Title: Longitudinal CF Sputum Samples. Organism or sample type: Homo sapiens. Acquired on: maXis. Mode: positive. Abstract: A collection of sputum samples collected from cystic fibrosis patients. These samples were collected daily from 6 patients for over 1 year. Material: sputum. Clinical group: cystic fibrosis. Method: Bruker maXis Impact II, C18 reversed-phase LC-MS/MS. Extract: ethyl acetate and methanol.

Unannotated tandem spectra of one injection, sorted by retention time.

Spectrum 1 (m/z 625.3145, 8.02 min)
abundant: 622.0302
less abundant: 540.0107,623.0332,475.9924,477.9917,557.9965,393.9712,309.1348,179.0727,455.9879,331.9575,123.0390,193.0810
low abundance: 237.1051,253.1084,337.1331,541.0100,319.1855,226.9702,307.1544,290.9297,228.0865

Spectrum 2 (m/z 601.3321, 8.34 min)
abundant: 341.3078
less abundant: 342.3061,155.0079,261.0363,98.9792,123.0376,197.0765
low abundance: 311.1494,219.1303,265.1443,71.0805,95.0793,343.3214,209.0848,221.1131

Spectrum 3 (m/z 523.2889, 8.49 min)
abundant: 184.0724,104.1032
less abundant: 341.3061,124.9969,185.0761
low abundance: 86.0924,258.1118,506.3608,342.3094,88.0714

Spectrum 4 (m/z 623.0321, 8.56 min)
abundant: 540.0033,623.0287,477.9908,558.0165,193.0830,393.9706,541.0033
less abundant: 351.1774,191.0662,415.9708,455.9915,337.1626,237.1057,377.2617,184.0734,211.0990,475.9940,307.1541

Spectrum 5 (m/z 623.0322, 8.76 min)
abundant: 540.0101,623.0289,558.0172,123.0390,477.9895,413.9772,237.1093
less abundant: 353.1597,307.1498,181.0809,541.0153,263.1277,309.1269,415.9665,456.0020,367.1732,393.9738,475.9811

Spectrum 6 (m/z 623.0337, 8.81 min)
abundant: 540.0164,623.0266,558.0186,137.0561,179.0723,123.0390,255.1211,475.9937,477.9928,309.1322
less abundant: 291.1164,331.9529,279.1187,181.0848,211.0897,274.9316,184.0742,321.2002,179.1064,361.2769

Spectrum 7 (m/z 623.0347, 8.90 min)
abundant: 623.0339,540.0080,477.9910,181.0831,541.0101,558.0156,137.0549,475.9958
less abundant: 455.9882,184.0724,279.1242,413.9757,123.0381,393.9747,209.0803,311.1456,353.9592,295.1118,289.9421,113.0553,559.0202

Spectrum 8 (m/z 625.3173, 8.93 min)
abundant: 622.0281,623.0330
less abundant: 540.0091,393.9780,558.0217,123.0383,477.9859,137.0552,351.9612,197.0776,181.0827,323.1409
low abundance: 269.1311,97.0618,209.0788,391.9718,249.1021,265.1179,622.3264

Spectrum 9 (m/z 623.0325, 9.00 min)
abundant: 540.0045,623.0339,558.0156,477.9970,393.9735,197.0748
less abundant: 455.9923,184.0768,195.0975,339.1420,365.1872,309.9568,415.9736,209.0781,193.0868,237.1136,352.9433,253.1479,247.0972,287.9448,331.9620

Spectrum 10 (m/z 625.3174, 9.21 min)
abundant: 622.0287,623.0344
less abundant: 540.0106,123.0396,265.1057,293.1366,475.9958,331.9552,181.0787,179.1024,164.0751,121.0563,558.0143,477.9893,101.0582,323.1554,325.1612,197.0758,265.1378,183.0616
low abundance: 341.1583,476.9966

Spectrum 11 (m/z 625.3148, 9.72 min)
abundant: 622.0300
less abundant: 539.9976,558.0153,623.0287,477.9949,193.0843,237.1082,223.0948,323.1480,267.1196,541.0134,137.0550,221.1145,209.0787,329.9697
low abundance: 295.1174,475.9871,457.9863,255.1230,251.1195,383.1692,123.0358

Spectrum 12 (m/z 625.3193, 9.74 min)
abundant: 622.0320
less abundant: 623.0311,540.0068,123.0378,558.0164,121.0600,209.0777,251.1211,137.0549,179.1044,477.9840,541.0150,279.1237,413.9697,253.1061,223.0877,475.9983,323.1447,183.0632,307.1565,415.9817,455.9879

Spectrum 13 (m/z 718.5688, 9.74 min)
abundant: 184.0728
less abundant: 123.0401,124.9966,185.0790,209.0771,195.0981,577.5241,355.1699,403.1954,341.1490
low abundance: 399.2021,137.0587,183.0611,198.0830,307.1707

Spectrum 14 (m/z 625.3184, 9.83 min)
abundant: 622.0294
less abundant: 623.0336,123.0399,477.9881,540.0049,475.9930,121.0574,541.0045,323.1470,209.0764,267.1223,237.1114,341.1574,281.1367,223.0901,455.9923,211.0881,137.0552,293.1740,181.0770,323.1817,353.1625

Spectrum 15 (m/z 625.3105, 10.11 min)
abundant: 622.0312
less abundant: 623.0343,558.0128,540.0071,123.0372,265.1037,237.1090,477.9915,455.9918,351.1837,295.1543,321.1698,475.9918,325.1627,239.0908,413.9803,251.1261,341.1562,209.0780,283.1160,339.1658,181.0856

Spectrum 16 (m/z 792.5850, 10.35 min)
abundant: 184.0722,605.5521
less abundant: 606.5567,352.2851
low abundance: 339.2903,214.0847,185.0755,95.0805,265.2541,341.3095,607.5554,267.2708,146.9797,123.0383,123.1139,135.1159,604.5367,71.0806,109.0992,603.5294,121.0983,267.1178

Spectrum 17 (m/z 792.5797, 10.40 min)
abundant: 184.0721,605.5496
less abundant: 606.5543,185.0765,265.2535
low abundance: 214.0821,341.3098,95.0814,607.5556,121.0982,352.2923,339.2873,267.2668,109.0980,86.0936,111.1144,603.5331,97.0978,604.5361,124.9974,354.2964

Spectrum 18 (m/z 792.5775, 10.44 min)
abundant: 184.0721,605.5532
less abundant: 606.5558,185.0773
low abundance: 352.2845,214.0850,341.3052,607.5526,603.5262,124.9969,265.2545,604.5425,95.0817,86.0933,123.0370,267.2653,146.9821

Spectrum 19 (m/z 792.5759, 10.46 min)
abundant: 184.0719,605.5510
less abundant: 606.5522,185.0762,214.0844
low abundance: 341.3059,352.2864,267.2670,265.2538,123.0387,135.1161,81.0657,607.5464,339.2885,186.0760,95.0820,603.5375,97.0617,733.5181

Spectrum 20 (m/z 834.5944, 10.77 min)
abundant: 184.0726,264.2680,236.2374,492.4808
less abundant: 282.2808,265.2700,237.2394,185.0747,254.2485,224.2370,493.4788,123.0387,86.0910,181.0805,195.1014
low abundance: 474.4624,415.2012,413.2182,367.1756,183.0603,255.2515,325.1651

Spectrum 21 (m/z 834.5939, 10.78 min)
abundant: 184.0729
less abundant: 264.2689,492.4756,236.2375,265.2722,185.0765,282.2813,237.2437,254.2480,251.1293
low abundance: 237.1090,123.0397,146.9808,493.4864,252.2674,474.4634,124.9962,211.0903,123.0769,224.2349,86.0926,195.0948

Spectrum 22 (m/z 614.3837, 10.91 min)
abundant: 264.2703,138.0526
less abundant: 168.0647,265.2750,282.2801,123.0391,126.0514,237.1098,204.0835,197.0770,186.0748,255.1221,325.1675,252.2668,295.1163,205.0822,195.1009,271.1169,251.1214,520.5099,137.0524,221.1112

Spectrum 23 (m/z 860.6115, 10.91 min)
abundant: 184.0717,262.2534,518.4926
less abundant: 263.2546,280.2645,123.0399,519.4972,500.4880,185.0737,250.2515
low abundance: 181.0826,137.0565,605.5649,264.2615,281.2727,209.0807,295.1479,325.1625,520.4961,501.4972,124.9965,193.0984

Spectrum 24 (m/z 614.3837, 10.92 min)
abundant: 264.2691,138.0524,265.2709
less abundant: 168.0649,520.5112,126.0515,282.2798,186.0758,137.0543,144.0643,123.0398,252.2695,256.2648,181.0800,204.0868,195.0971,266.2761,127.0354,197.0759,237.1085,341.1592,209.0765

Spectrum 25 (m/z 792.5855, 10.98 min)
abundant: 184.0722,605.5523
less abundant: 606.5535,185.0747
low abundance: 146.9791,186.0790,341.3062,86.0917,352.2841,607.5574,247.2414,265.2495,603.5366,109.0960,267.2708,124.9957,339.2911

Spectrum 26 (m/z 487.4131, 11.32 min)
abundant: 487.4129
less abundant: 485.3974,123.0386,137.0552
low abundance: 183.0644,123.1119,181.0787,121.0987,139.0694

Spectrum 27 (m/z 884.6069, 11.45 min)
abundant: 884.6066
less abundant: 184.0717
low abundance: 137.0545,255.1202,123.0357,185.0753,179.1042,279.1172,181.0836,881.6096,341.3082,605.5600,627.5325,211.0988,395.2035,413.1788,165.0855,207.1384,124.9987,311.1327,465.2302,179.0663

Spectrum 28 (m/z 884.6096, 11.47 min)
abundant: 884.6076,184.0725
low abundance: 181.0815,283.0219,185.0740,123.0390,195.0948,455.2285,209.0731,605.5474,179.0695,205.1263,481.2075,165.0875,193.0815,369.1920,485.2748,163.0698,387.1999

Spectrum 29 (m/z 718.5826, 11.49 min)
abundant: 184.0718
less abundant: 538.5193,282.2814,300.2913,264.2667,539.5243,185.0734,265.2509,361.2719,255.1201
low abundance: 575.5045,318.3009,237.1102,256.2631,556.5247,520.5069,123.0382,209.0796,283.2836,181.0807,211.0947,301.2958

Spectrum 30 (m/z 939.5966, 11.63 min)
abundant: 939.5974
less abundant: 527.3118,472.2437
low abundance: 123.0385,661.4122,937.5696,195.0965,471.2491,255.1226,184.0759,583.3963,153.0505,179.0686,416.1804,528.3059,137.0546,139.0734,209.0739,369.1925,517.2667,281.0948,584.3723

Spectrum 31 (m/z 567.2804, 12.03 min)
abundant: 310.3124,282.2782
less abundant: 123.0390,311.3146,283.2835,299.3057,325.1603,327.3415,181.0815,209.0772,255.1183,309.1687,309.3289,267.1205,567.2860,309.1330,323.1508,565.3013,281.3004,295.1138,281.1352,221.1193

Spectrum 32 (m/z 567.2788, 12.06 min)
abundant: 282.2794,310.3108,327.3391,123.0387,209.0788,283.2819
less abundant: 311.3148,237.1114,299.3034,137.0541,281.2953,309.1674,309.3272,193.0825,251.1211,207.0975,181.0813,221.1149,293.1709,195.1010,223.0905,197.0755

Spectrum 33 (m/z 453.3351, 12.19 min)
abundant: 187.0349
less abundant: 209.0777,453.3385,123.0384,267.1212,188.0381,181.0816,193.0854,221.1129,237.1115,165.0520,251.1251,179.1025,191.0644,263.1260,207.1019,223.0912,265.1086,177.0841
low abundance: 391.2125,137.0566,183.0606

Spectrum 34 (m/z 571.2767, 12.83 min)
abundant: 123.0391,137.0541,181.0826,329.1576,255.1176,209.0783,311.1450,253.1049,237.1081,295.1514,179.0659,195.0982,197.0773,267.1198,325.1626,569.4828,193.0818,327.1392,569.2931
less abundant: 183.0611,239.0892,313.1597

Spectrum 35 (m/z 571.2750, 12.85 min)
abundant: 123.0387,181.0826,195.0976,267.1197,253.1046,255.1214,209.0797,237.1061,329.1546,137.0553,121.0592,197.0785,253.1425,179.1025,211.0951
less abundant: 193.0852,325.1613,313.1686,167.0665,179.0674,279.1209,221.1142

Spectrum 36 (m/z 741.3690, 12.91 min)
abundant: 184.0712
less abundant: 137.0550,123.0376,209.0775,253.1081,381.1879,251.1259,295.1507,181.0801,387.1983,197.0766,253.1412,329.1562,165.0509,369.1878,605.5494,423.2040,179.0675,183.0576,193.0798,223.0952,237.1064

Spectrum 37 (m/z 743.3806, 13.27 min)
abundant: 184.0724,181.0826,123.0384,137.0550,255.1211
less abundant: 195.0967,385.1830,309.1638,605.5547,367.2078,221.1188,197.0777,223.0932,251.1242,267.1201,253.1086,387.1975,237.1144,193.0835,325.1617,209.0764,741.5928

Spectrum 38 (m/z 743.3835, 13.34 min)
abundant: 184.0709,123.0370,137.0552
less abundant: 181.0843,255.1194,253.1068,383.1685,605.5552,251.1263,237.1100,385.1843,209.0768,341.1662,195.0974,183.0582,253.1430,164.0786,741.6166,329.1559,381.1850,441.2122,165.0501

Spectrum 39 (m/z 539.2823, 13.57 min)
abundant: 282.2798
less abundant: 283.2845,299.3075,123.0392,137.0548,281.2981,181.0815,267.1211,237.1091,195.0976,121.0608
low abundance: 223.0974,295.1505,207.0986,235.0953,163.0709,309.1645,251.1264,179.0656,279.1240,309.1245,409.2194

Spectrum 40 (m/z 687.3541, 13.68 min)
abundant: 685.4370,123.0384
less abundant: 137.0538,255.1183,329.1578,385.1872,181.0818,197.0778,341.1581,685.5673,369.1895,683.5898,237.1091,311.1466,313.1601,353.1926,209.0812,251.1239,183.0637,327.1777,223.0950,207.0976

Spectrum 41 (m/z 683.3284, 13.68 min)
abundant: 123.0392,197.0769,255.1211,137.0529,329.1579,309.1307,209.0808,181.0835,311.1510,193.0813,495.2624,341.1544,379.1718,251.1231,551.3332,223.0912,325.1625,369.1878,323.1466,295.1512
less abundant: 237.1087,253.1084

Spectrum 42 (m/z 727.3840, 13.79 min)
abundant: 685.4380,686.4401
less abundant: 255.1212,123.0377,687.4435,223.0934,237.1089,385.1904,209.0788,369.1937,253.1018,137.0553,197.0774,337.2750,295.1521,251.1233,195.0966,329.1553,267.1198,193.0810
low abundance: 365.1974,339.2896

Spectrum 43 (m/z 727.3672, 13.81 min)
abundant: 685.4388,686.4420,137.0549,123.0373
less abundant: 255.1235,687.4419,369.1876,237.1062,339.2914,197.0775,177.0856,179.0663,542.4891,325.1679,351.1782,211.0901,385.1899,387.1989,329.1586,337.2783,121.0573,427.2394

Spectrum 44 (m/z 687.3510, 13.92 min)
abundant: 685.4371,137.0557,123.0384,197.0789
less abundant: 181.0804,255.1179,183.0626,329.1582,223.0941,195.0981,253.1425,239.1246,179.0650,387.2002,330.1645,369.1847,295.1458,385.1747,191.0291,309.1689,193.0830,313.1574

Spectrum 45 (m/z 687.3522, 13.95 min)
abundant: 685.4374,123.0397,137.0546,255.1229
less abundant: 209.0791,311.1473,369.1898,237.1065,385.1808,183.0609,179.1034,253.1029,329.1592,399.2037,181.0828,211.0929,205.0818,313.1616,221.1165,223.0899,341.1566,327.1371
